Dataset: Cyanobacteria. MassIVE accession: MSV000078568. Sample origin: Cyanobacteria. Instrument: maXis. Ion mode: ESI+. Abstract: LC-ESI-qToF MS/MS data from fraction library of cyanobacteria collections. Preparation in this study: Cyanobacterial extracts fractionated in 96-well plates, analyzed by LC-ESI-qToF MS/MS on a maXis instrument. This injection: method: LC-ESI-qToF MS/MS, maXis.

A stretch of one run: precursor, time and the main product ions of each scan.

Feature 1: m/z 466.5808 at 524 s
{"peak_mz": [210.118, 219.051, 295.193, 331.761, 374.073, 401.126, 403.145, 404.340, 404.856, 413.857, 432.325, 438.178, 441.037, 461.177],
 "abundance": [95, 77, 77, 80, 87, 84, 69, 100, 89, 92, 82, 79, 72, 79]}

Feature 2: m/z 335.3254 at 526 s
{"peak_mz": [189.134, 257.246, 258.255, 276.713, 285.731, 294.225, 294.731, 295.197, 303.232, 313.662, 317.216, 318.825, 331.210, 332.229],
 "abundance": [39, 49, 43, 37, 45, 32, 32, 56, 32, 33, 31, 31, 100, 33]}

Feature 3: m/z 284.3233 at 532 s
{"peak_mz": [97.100, 102.094, 113.095, 149.134, 156.946, 163.110, 186.891, 196.192, 200.195, 240.162, 276.001, 276.345, 282.276, 282.769],
 "abundance": [91, 65, 69, 64, 62, 64, 89, 81, 58, 70, 78, 66, 100, 82]}

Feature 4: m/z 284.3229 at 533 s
{"peak_mz": [100.071, 107.087, 141.160, 141.960, 142.995, 159.138, 185.146, 186.198, 218.992, 243.917, 269.113, 271.196, 278.161, 282.283],
 "abundance": [69, 68, 57, 73, 66, 55, 55, 59, 55, 92, 55, 57, 57, 100]}

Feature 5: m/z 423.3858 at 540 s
{"peak_mz": [123.116, 185.169, 216.922, 226.958, 286.793, 295.194, 304.943, 313.206, 341.278, 345.954, 357.861, 381.176, 404.017, 421.332],
 "abundance": [37, 43, 35, 39, 37, 100, 45, 39, 36, 61, 53, 41, 50, 40]}

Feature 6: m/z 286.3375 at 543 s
{"peak_mz": [125.091, 139.144, 146.116, 189.058, 193.065, 200.909, 208.168, 215.205, 239.033, 268.292, 269.310, 272.135, 284.295, 284.335],
 "abundance": [33, 44, 32, 42, 37, 42, 31, 47, 45, 36, 65, 31, 100, 37]}

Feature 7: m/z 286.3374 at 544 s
{"peak_mz": [71.084, 90.974, 132.985, 140.071, 168.163, 204.160, 215.197, 220.932, 225.920, 246.002, 251.162, 256.159, 262.926, 284.292],
 "abundance": [20, 23, 26, 22, 23, 20, 19, 23, 28, 28, 22, 28, 21, 100]}

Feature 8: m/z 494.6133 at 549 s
{"peak_mz": [158.963, 190.017, 209.096, 226.952, 237.123, 288.928, 289.932, 290.939, 301.216, 381.298, 403.242, 413.183, 453.490, 462.235],
 "abundance": [42, 34, 37, 100, 42, 48, 39, 45, 37, 57, 34, 34, 41, 37]}

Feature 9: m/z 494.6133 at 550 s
{"peak_mz": [109.005, 226.952, 240.265, 278.988, 288.926, 342.200, 361.286, 362.921, 378.997, 385.251, 408.259, 422.132, 456.150, 492.545],
 "abundance": [22, 100, 29, 23, 68, 22, 22, 41, 29, 25, 23, 24, 26, 31]}

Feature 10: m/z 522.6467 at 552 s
{"peak_mz": [213.073, 223.065, 263.115, 285.277, 286.313, 320.864, 343.880, 397.840, 437.288, 455.307, 507.348, 509.358, 518.800, 519.363],
 "abundance": [86, 100, 82, 84, 94, 96, 88, 88, 86, 84, 78, 88, 82, 94]}

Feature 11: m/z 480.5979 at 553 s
{"peak_mz": [228.961, 268.138, 277.073, 301.136, 310.709, 344.120, 347.888, 383.211, 385.242, 395.784, 433.155, 438.471, 439.272, 446.776],
 "abundance": [100, 89, 82, 76, 73, 71, 71, 78, 75, 71, 80, 96, 73, 73]}

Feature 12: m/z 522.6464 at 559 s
{"peak_mz": [96.922, 158.967, 185.898, 186.900, 225.130, 343.125, 343.803, 377.882, 388.855, 412.912, 447.303, 456.846, 520.307, 520.576],
 "abundance": [45, 40, 49, 55, 51, 43, 50, 44, 45, 44, 47, 100, 45, 55]}
